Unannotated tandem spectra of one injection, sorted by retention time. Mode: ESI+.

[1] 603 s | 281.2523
mass  Relative intensity (%)
109.1057  11
121.0298  15
136.0642  10
139.1121  11
149.0263  100
150.0291  17
169.9267  9
170.9120  11
184.9363  22
186.9355  21
187.9430  34
189.9384  16
194.9366  12
196.9298  23
197.9348  14
199.9337  11
200.9487  13
201.9344  16
202.9489  17
205.9556  10
207.9528  26
210.9433  13
219.9223  10
225.9584  18
240.9622  9
242.9618  18
258.9494  13
264.9915  9

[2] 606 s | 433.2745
mass  Relative intensity (%)
91.0545  6
98.9820  6
107.0786  5
109.1043  5
113.0005  81
123.1123  9
134.9868  6
136.0698  7
137.1385  6
139.0211  5
147.1160  6
153.1536  5
163.1479  6
168.9659  6
169.0268  100
170.0306  12
171.1277  5
174.0235  5
175.1477  5
181.0498  6
224.9899  6
228.9428  5
228.9909  5
245.2261  6
258.9535  5
261.2195  5
426.7855  6
431.2632  7

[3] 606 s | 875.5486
mass  Relative intensity (%)
112.9998  19
169.0281  100
170.0295  11
173.1292  4
177.1652  4
187.0378  13
313.2756  64
314.2811  19
337.2716  12
338.2804  7
339.2910  82
340.2940  18
341.3026  5
407.2596  26
408.2567  7
433.2751  13
434.2719  6
447.2516  36
448.2499  16

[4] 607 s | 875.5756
mass  Relative intensity (%)
113.0041  13
169.0337  100
170.0360  5
171.0389  4
187.0432  14
263.2495  6
265.2642  5
313.2865  63
314.2899  17
337.2817  6
339.3040  66
340.3072  18
341.3077  5
407.2719  26
408.2728  5
433.2895  14
447.2636  15
448.2696  12

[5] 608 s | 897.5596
mass  Relative intensity (%)
113.0032  6
134.9860  18
169.0331  52
187.0457  9
209.0328  6
263.2507  5
313.2884  13
335.2693  5
337.2852  11
339.3037  100
340.3056  15
353.2759  6
361.2898  7
407.2584  6
433.2836  15
434.2875  4
445.2568  4
447.2660  97
448.2649  30
449.2651  6
469.2272  5
471.2712  21
472.2640  5
473.2819  99
473.3530  6
474.2826  39
493.7618  5
590.2057  5

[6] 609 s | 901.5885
mass  Relative intensity (%)
113.0050  7
169.0327  62
170.0348  5
187.0457  11
265.2635  7
337.2823  9
339.3035  100
340.3072  20
341.3109  5
349.9561  4
433.2835  21
434.2866  5
447.2632  20
448.2633  10
473.2797  21
474.2858  6

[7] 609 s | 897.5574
mass  Relative intensity (%)
113.0032  7
134.9862  7
169.0325  53
187.0447  8
313.2866  8
337.2879  10
339.3019  57
340.2990  6
433.2871  8
447.2650  73
448.2678  22
449.2663  5
471.2650  16
473.2802  100
474.2843  27
475.2815  6

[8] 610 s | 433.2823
mass  Relative intensity (%)
94.9884  4
113.0031  77
139.0180  4
149.1389  5
169.0307  100
170.0314  15

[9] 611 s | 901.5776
mass  Relative intensity (%)
113.0018  12
169.0303  96
170.0339  12
187.0416  15
265.2545  8
337.2814  10
339.2976  100
340.2993  26
341.3035  5
433.2815  33
434.2875  10
447.2592  16
448.2616  9
473.2741  19
474.2753  8

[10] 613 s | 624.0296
mass  Relative intensity (%)
475.9937  4
477.9860  6
540.0048  15
558.0178  4
622.0289  100

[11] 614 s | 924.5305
mass  Relative intensity (%)
134.9822  11
169.0261  5
339.2864  8
473.2592  100
474.2632  23
475.2674  10

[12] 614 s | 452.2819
mass  Relative intensity (%)
107.0843  4
109.0999  4
112.9995  66
121.1005  7
135.1148  9
149.1307  4
169.0257  100
170.0277  7
187.0357  11
247.2405  4
265.2498  5
339.2881  91
340.2898  28
341.2937  5

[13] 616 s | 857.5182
mass  Relative intensity (%)
112.9975  15
118.0614  5
120.0851  8
130.0578  5
169.0235  100
170.0259  11
185.1182  5
187.0297  8
213.0850  5
265.2594  5
286.1843  5
299.2780  6
313.2694  7
328.0952  5
339.2808  33
398.2905  6
407.2493  19
433.2662  8
434.2658  7
447.2423  9
448.2397  5
448.2695  5
474.2474  5
554.2580  5
574.3535  6
718.3403  5
736.3685  5
812.7653  5

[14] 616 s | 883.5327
mass  Relative intensity (%)
112.9979  9
129.1015  5
135.1148  5
169.0249  100
170.0258  10
247.2322  9
265.2510  7
313.2645  5
317.1667  4
339.2858  15
433.2588  14
433.3339  5
447.2512  5
469.2247  5
473.2566  10
474.2459  5

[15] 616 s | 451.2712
mass  Relative intensity (%)
109.0985  6
112.9976  71
121.0989  9
135.1136  6
149.1297  4
169.0228  99
170.0255  5
187.0327  12
339.2820  100
340.2852  24
341.2878  5

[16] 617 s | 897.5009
mass  Relative intensity (%)
112.9982  7
129.1011  5
134.9780  9
169.0225  91
187.0342  6
265.2468  7
313.2695  6
337.2621  8
339.2819  100
340.2807  9
433.2585  20
447.2364  79
448.2382  11
471.2271  5
473.2520  90
474.2557  23
475.2569  5

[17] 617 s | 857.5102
mass  Relative intensity (%)
112.9971  13
120.0782  7
127.0860  6
129.0984  8
140.1491  5
147.1118  5
169.0227  100
175.1532  6
235.1005  5
248.2351  6
265.2433  6
269.1458  5
310.1620  5
313.2690  17
339.2810  33
340.2734  5
407.2479  17
408.2489  6
411.3024  7
432.1613  5
433.2595  11
447.2368  11
448.2501  6
461.1606  5
473.2512  7
668.6864  5
685.3398  5
786.9554  5

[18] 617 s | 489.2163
mass  Relative intensity (%)
112.9934  7
119.0798  8
135.1100  7
150.9445  11
150.9702  7
152.9476  7
168.9607  7
192.9507  9
206.9696  12
212.9632  8
224.9776  23
241.9802  8
242.9522  8
247.0403  9
249.9574  8
288.0443  8
313.2705  9
315.2761  8
318.9718  9
322.8170  8
372.1826  7
375.1912  7
471.2149  7
474.2024  8
475.1971  12
487.3522  100
487.4331  13
489.2211  9

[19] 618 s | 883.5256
mass  Relative intensity (%)
110.0687  4
112.9993  14
121.0969  6
134.9775  9
169.0224  100
170.0263  11
171.0243  5
187.0352  12
188.0944  4
218.0638  4
237.7994  4
247.2397  5
265.2454  8
313.2652  5
337.2867  6
339.2800  24
339.7220  4
340.2816  7
341.2893  5
354.1830  6
433.2566  23
434.2643  6
448.2485  5
459.2762  5
473.2511  14
474.2609  14
732.0475  4
805.3796  4

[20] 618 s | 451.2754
mass  Relative intensity (%)
109.1003  6
112.9989  62
121.0994  5
135.1148  9
169.0245  100
170.0272  4
187.0347  9
247.2388  4
265.2493  5
339.2855  94
340.2884  21
341.2955  6

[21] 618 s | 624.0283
mass  Relative intensity (%)
455.9846  4
477.9840  8
539.9979  15
558.0095  6
622.0211  100
624.0240  4

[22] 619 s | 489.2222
mass  Relative intensity (%)
107.0852  9
112.9981  13
133.0880  7
150.9465  19
168.9571  22
169.0248  7
170.0263  9
192.9588  14
204.9727  7
206.9730  12
208.9551  7
224.9743  9
225.1586  7
241.2040  7
242.9964  8
243.1032  8
282.0967  7
313.2728  7
314.2815  7
320.3182  7
340.2274  7
347.3552  7
403.1092  8
419.2063  9
454.2674  7
475.2121  13
487.3510  100
489.2287  8

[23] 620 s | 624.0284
mass  Relative intensity (%)
393.9707  4
475.9942  5
477.9860  7
540.0038  16
558.0159  6
622.0270  100

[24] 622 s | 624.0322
mass  Relative intensity (%)
393.9697  4
475.9924  4
477.9885  7
540.0040  16
558.0151  6
622.0292  100

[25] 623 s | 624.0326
mass  Relative intensity (%)
393.9703  4
475.9911  5
477.9881  7
540.0054  16
558.0128  6
622.0276  100

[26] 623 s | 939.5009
mass  Relative intensity (%)
169.0258  17
173.1280  14
187.0377  14
212.0994  11
288.1242  13
325.0203  10
336.9708  15
339.2925  36
375.0562  11
473.2570  22
474.2594  11
475.2025  22
475.2101  11
476.2153  13
489.2282  100
490.2385  21
517.1942  20
582.3475  15
583.2097  18
589.1403  13
639.2391  10
649.5883  13
657.2342  11
658.2757  11
675.2509  13
680.8698  11
907.4619  17
908.4490  12

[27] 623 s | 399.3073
mass  Relative intensity (%)
97.0697  14
102.0577  12
115.9622  18
116.9746  14
117.9596  19
118.9369  12
147.0882  12
151.9787  10
159.9769  11
160.9814  11
196.9153  11
212.9616  10
223.1729  11
229.9373  15
245.0559  13
245.2302  11
248.1868  11
283.0017  11
287.9386  13
293.1666  12
306.3466  11
309.1118  11
310.1366  10
337.9797  11
352.1020  13
381.4271  11
382.3982  10
399.3091  100

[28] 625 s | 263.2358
mass  Relative intensity (%)
109.1002  11
111.1219  17
112.9968  15
118.9189  41
130.9488  12
135.1191  15
136.0797  11
136.9324  32
138.9022  11
150.9466  100
151.9438  12
152.9795  12
156.8860  14
162.1000  11
168.9553  56
169.9600  12
172.0603  14
178.0723  11
186.9662  26
187.0012  14
194.9698  13
198.9310  11
204.9790  22
207.8628  11
211.1456  12
228.8557  12
246.1517  13
247.2629  12

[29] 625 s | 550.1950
mass  Relative intensity (%)
168.9379  14
171.9246  20
184.0752  32
185.0181  14
185.9365  20
201.9315  16
202.9358  19
209.9161  14
211.9157  36
212.9247  26
225.9481  15
227.9487  15
229.9272  57
230.9342  16
238.9387  15
239.9477  18
240.9551  41
245.9484  21
247.9343  42
255.9418  15
257.9388  19
260.9672  24
269.0816  16
273.9557  17
283.9568  19
285.9508  100
534.4029  14
535.2365  14

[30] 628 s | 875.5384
mass  Relative intensity (%)
112.9993  13
149.1343  5
169.0257  100
187.0354  8
313.2716  47
314.2740  12
339.2878  47
340.2921  9
407.2538  20
408.2542  10
433.2722  14
447.2398  5

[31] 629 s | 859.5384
mass  Relative intensity (%)
112.9986  25
125.1325  5
134.9808  4
169.0249  100
170.0279  4
187.0339  10
197.1311  5
239.2309  5
297.2866  7
299.2911  8
313.2693  7
339.2876  50
340.2934  15
407.2446  5
409.2704  5
410.2710  4
411.2808  5
433.2733  17
447.2465  8

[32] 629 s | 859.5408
mass  Relative intensity (%)
113.0001  17
169.0256  100
297.2758  4
313.2744  6
339.2876  59
340.2927  15
409.2716  7
411.2821  8
412.2839  5
433.2687  15
447.2517  7

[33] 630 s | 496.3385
mass  Relative intensity (%)
95.0882  14
97.1004  11
109.1115  14
113.0005  20
139.1089  12
150.9509  11
151.1463  11
156.9658  26
169.0247  31
184.0710  35
185.0768  11
219.2143  12
229.0790  12
257.9796  11
258.7209  11
289.9286  11
322.3432  100
323.3444  45
327.2864  16
339.2884  72
340.2977  15
340.3631  26
341.3561  18
352.8874  11
419.2022  10
420.3196  13
449.2190  14
463.2213  13

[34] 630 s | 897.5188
mass  Relative intensity (%)
113.0024  9
129.1034  4
134.9842  5
135.1157  5
149.1341  5
169.0250  94
187.0367  12
247.2406  6
257.1311  5
265.2465  10
337.2697  14
339.2882  100
340.2889  13
433.2691  31
434.2656  4
447.2464  50
448.2516  15
461.1994  6
471.2384  5
473.2612  64
474.2648  18
489.2379  8

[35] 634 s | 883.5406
mass  Relative intensity (%)
113.0006  9
134.9828  8
136.0771  4
169.0261  74
247.1488  4
265.2576  8
339.2854  13
340.2890  8
369.0758  4
431.2472  9
433.2688  19
434.2713  5
447.2476  9
461.2747  8
473.2611  100
473.3438  8
474.2605  25
475.2750  6

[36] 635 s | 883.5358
mass  Relative intensity (%)
112.9980  8
134.9799  7
169.0240  89
187.0361  5
248.2448  4
258.1443  5
265.2486  7
323.1469  4
339.2853  23
340.2779  8
361.2708  5
379.2822  4
406.2658  4
431.2536  11
433.2662  24
434.2724  9
447.2424  8
448.2474  5
473.2567  100
474.2621  28
475.2712  5

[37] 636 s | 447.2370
mass  Relative intensity (%)
91.0516  7
109.1004  10
112.9973  61
121.0994  9
125.1258  4
134.9763  12
135.1131  8
145.1267  4
148.8136  4
149.1289  7
163.1402  6
167.1105  4
168.8520  5
168.9502  5
169.0220  74
177.1592  5
187.0395  6
191.1740  5
209.0092  5
263.2236  6
304.9462  4
313.2662  13
314.2734  6
337.2641  8
338.2880  7
339.2816  100
409.2130  4
447.2345  18

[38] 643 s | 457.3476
mass  Relative intensity (%)
113.0013  11
134.9765  3
169.0278  11
171.0249  3
173.0298  3
175.1174  3
186.0465  3
186.9276  3
191.0462  3
194.0255  3
202.9369  3
202.9606  3
204.9142  3
219.1734  3
224.9822  3
242.9498  4
247.2016  3
253.0804  3
280.9139  3
284.8576  3
327.2847  4
338.9235  3
340.9869  3
342.3044  4
398.0175  3
410.1614  3
413.0719  3
457.3496  100

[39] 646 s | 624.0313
mass  Relative intensity (%)
393.9723  4
475.9905  6
477.9876  8
540.0051  19
558.0153  6
622.0282  100

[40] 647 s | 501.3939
mass  Relative intensity (%)
107.0842  3
113.0037  5
136.1228  3
143.9839  3
164.1228  3
169.0359  11
170.0311  4
178.9592  4
180.1809  4
183.9339  6
187.0121  4
196.1570  4
215.1950  3
217.2101  4
256.0048  4
269.0980  4
282.9194  4
306.8636  4
329.2939  4
341.3674  3
349.1606  3
356.1110  5
362.1759  3
390.3216  3
391.2411  3
432.4106  4
447.1834  4
501.3947  100

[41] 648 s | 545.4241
mass  Relative intensity (%)
98.9510  9
172.0182  8
175.0532  8
176.9889  8
181.0635  8
186.9480  8
186.9794  10
203.0315  8
204.9621  8
207.9445  9
208.8305  9
210.1857  8
210.9638  11
221.0222  8
241.9730  9
263.9499  8
273.2428  8
274.7278  8
283.8899  8
288.9866  8
310.1525  9
345.9366  8
419.9032  9
457.2267  8
487.2269  9
494.0150  8
535.7108  10
545.4197  100

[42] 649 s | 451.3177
mass  Relative intensity (%)
95.0928  7
107.0934  4
109.1100  10
113.0092  93
121.1121  6
135.1265  6
149.1445  7
169.0398  97
187.0518  9
247.2618  5
265.2760  6
339.3160  100
340.3205  24
341.3320  14

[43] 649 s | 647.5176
mass  Relative intensity (%)
112.0640  5
133.0954  4
144.0999  6
152.0673  5
158.1098  7
169.2085  5
210.1314  4
241.1802  5
247.2314  5
254.1745  5
257.2834  6
276.1584  6
297.8796  5
298.2433  5
309.8860  5
330.9118  5
341.3785  5
344.1350  5
354.0737  6
419.3045  5
422.8881  6
441.3249  5
477.0367  4
507.8250  5
529.2114  5
560.2933  4
645.1208  5
647.5217  100

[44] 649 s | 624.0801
mass  Relative intensity (%)
394.0027  5
456.0238  4
478.0291  7
540.0490  17
558.0640  6
622.0786  100
624.0793  5

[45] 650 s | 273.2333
mass  Relative intensity (%)
102.8533  12
105.0757  14
107.0921  29
109.1108  15
139.1202  11
141.0731  12
145.1096  29
159.1285  12
168.9627  22
173.1025  18
175.1152  17
186.9368  21
187.9465  17
197.1470  15
198.9243  13
199.1468  14
200.9536  22
201.1774  26
202.1762  19
202.9673  12
204.9550  15
217.1646  13
230.1657  12
242.9707  16
245.1888  13
258.2083  26
260.9840  11
273.2323  100

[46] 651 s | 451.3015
mass  Relative intensity (%)
109.1067  8
113.0047  52
121.1061  6
169.0336  100
170.0378  6
187.0447  8
339.3041  71
340.3070  20
341.3214  12
342.3298  4

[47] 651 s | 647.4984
mass  Relative intensity (%)
107.0914  4
125.9877  4
155.0868  4
172.1055  4
182.0155  4
188.1160  4
222.0948  4
229.1561  5
237.1414  4
273.2393  4
273.2820  4
277.2065  4
303.8819  4
309.1763  5
310.1570  5
321.2574  7
326.1635  4
327.1714  4
329.2782  4
330.9214  6
339.3069  4
339.8877  4
341.2303  4
378.9218  4
393.2202  4
532.4575  4
644.0369  4
647.4943  100

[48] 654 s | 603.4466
mass  Relative intensity (%)
126.0743  2
144.0766  2
155.0078  3
191.1059  2
194.9251  2
203.1753  3
210.0379  2
222.1308  3
240.9616  3
250.1678  2
284.2562  3
285.0913  2
293.1930  3
305.2487  4
310.3494  2
312.1168  2
326.9288  3
341.3025  5
390.4390  2
393.9188  2
433.2655  3
441.2165  3
441.7803  2
473.2727  3
513.2217  2
515.0828  2
562.1256  3
603.4481  100

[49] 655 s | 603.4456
mass  Relative intensity (%)
112.9980  2
166.0943  4
278.0797  2
278.1526  2
285.2855  2
288.9027  2
299.1447  2
299.8980  2
305.2407  2
321.2468  3
326.8923  2
333.9743  2
336.9030  2
341.3131  2
341.8935  2
342.3153  2
351.2322  4
351.2566  3
357.8907  2
388.7708  2
403.2119  2
404.7740  2
405.2661  2
408.3210  2
489.2268  2
531.3497  3
601.3216  2
603.4476  100

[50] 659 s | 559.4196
mass  Relative intensity (%)
107.0762  2
129.0911  2
158.0620  2
166.0942  3
176.1133  2
195.0016  2
199.1061  2
238.0377  2
247.1145  2
261.9641  2
273.2140  2
276.8897  2
283.2499  2
284.1974  2
305.2455  2
354.2395  2
375.9391  2
390.0049  2
403.2938  2
440.0120  2
446.0660  2
459.9679  2
472.7812  2
497.9818  2
525.3619  2
536.7263  2
544.4865  2
559.4182  100

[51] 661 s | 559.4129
mass  Relative intensity (%)
105.0716  1
117.0945  1
141.9977  1
151.1437  1
186.1596  1
202.9661  1
206.9643  1
210.1795  1
227.1750  1
230.0663  1
250.9368  1
307.1046  1
307.2056  1
307.2317  1
307.2649  1
317.1160  1
336.2888  1
368.9325  1
386.2509  1
389.4648  1
401.8797  1
405.2579  1
448.3124  1
474.7905  1
492.7675  1
537.6354  1
556.1497  1
559.4158  100

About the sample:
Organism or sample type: Homo sapiens
MS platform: maXis
Material: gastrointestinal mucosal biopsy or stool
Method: aqueous extract, maXis
Dataset: Human dataset
